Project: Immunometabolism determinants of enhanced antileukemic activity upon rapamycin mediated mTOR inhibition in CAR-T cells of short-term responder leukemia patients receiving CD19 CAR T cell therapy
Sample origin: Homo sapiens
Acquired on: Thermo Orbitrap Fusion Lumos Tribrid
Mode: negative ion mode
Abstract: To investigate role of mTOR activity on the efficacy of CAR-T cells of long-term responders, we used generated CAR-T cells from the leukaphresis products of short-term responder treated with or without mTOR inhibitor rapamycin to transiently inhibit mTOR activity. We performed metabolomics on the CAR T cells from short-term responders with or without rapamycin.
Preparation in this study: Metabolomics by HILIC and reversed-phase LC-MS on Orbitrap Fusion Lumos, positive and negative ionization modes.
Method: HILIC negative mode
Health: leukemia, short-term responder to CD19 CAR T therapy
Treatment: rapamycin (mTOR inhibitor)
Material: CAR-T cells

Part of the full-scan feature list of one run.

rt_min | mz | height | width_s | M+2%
5.35 | 748.5295 | 4.9e5 | 25 | -
5.35 | 776.5607 | 1.4e5 | 21 | -
5.36 | 245.0779 | 1.5e5 | 17 | -
5.36 | 298.0471 | 5.4e4 | 171 | -
5.37 | 243.0623 | 5.0e5 | 18 | -
5.37 | 135.0312 | 2.5e5 | 3 | -
5.37 | 147.0122 | 8.1e4 | 33 | -
5.37 | 112.9811 | 6.9e4 | 20 | -
5.38 | 123.9791 | 3.7e5 | 131 | -
5.38 | 279.0390 | 7.2e4 | 16 | -
5.39 | 288.0239 | 4.6e4 | 44 | -
5.40 | 153.9816 | 5.5e4 | 41 | -
5.41 | 746.5145 | 3.2e5 | 15 | -
5.41 | 112.9897 | 1.0e5 | 17 | -
5.41 | 288.0094 | 9.6e4 | 13 | -
5.41 | 736.5300 | 6.3e4 | 17 | -
5.41 | 122.0885 | 5.4e4 | 10 | -
5.41 | 303.0833 | 4.6e4 | 17 | -
5.43 | 121.9918 | 4.9e4 | 155 | -
5.44 | 122.9710 | 1.0e5 | 18 | -
5.46 | 122.9780 | 2.1e5 | 7 | -
5.46 | 123.9751 | 1.4e5 | 103 | -
5.46 | 124.9799 | 1.4e5 | 105 | -
5.46 | 206.1550 | 1.0e5 | 366 | -
5.47 | 95.0251 | 1.9e5 | 173 | -
5.47 | 122.0885 | 5.8e4 | 9 | -
5.48 | 145.0507 | 1.3e5 | 142 | -
5.48 | 127.0512 | 6.5e4 | 56 | -
5.48 | 81.9532 | 5.3e4 | 79 | -
5.49 | 124.0882 | 7.6e4 | 28 | -
5.52 | 752.5576 | 9.5e4 | 32 | -
5.54 | 290.0369 | 2.0e5 | 31 | -
5.54 | 122.0881 | 6.3e4 | 19 | -
5.54 | 300.1318 | 4.8e4 | 36 | -
5.55 | 720.4989 | 6.2e4 | 14 | -
5.56 | 121.0778 | 2.0e5 | 42 | -
5.56 | 122.9801 | 1.6e5 | 30 | -
5.57 | 122.9708 | 1.0e5 | 33 | -
5.57 | 287.9698 | 6.3e4 | 10 | -
5.57 | 208.9843 | 4.4e4 | 75 | -
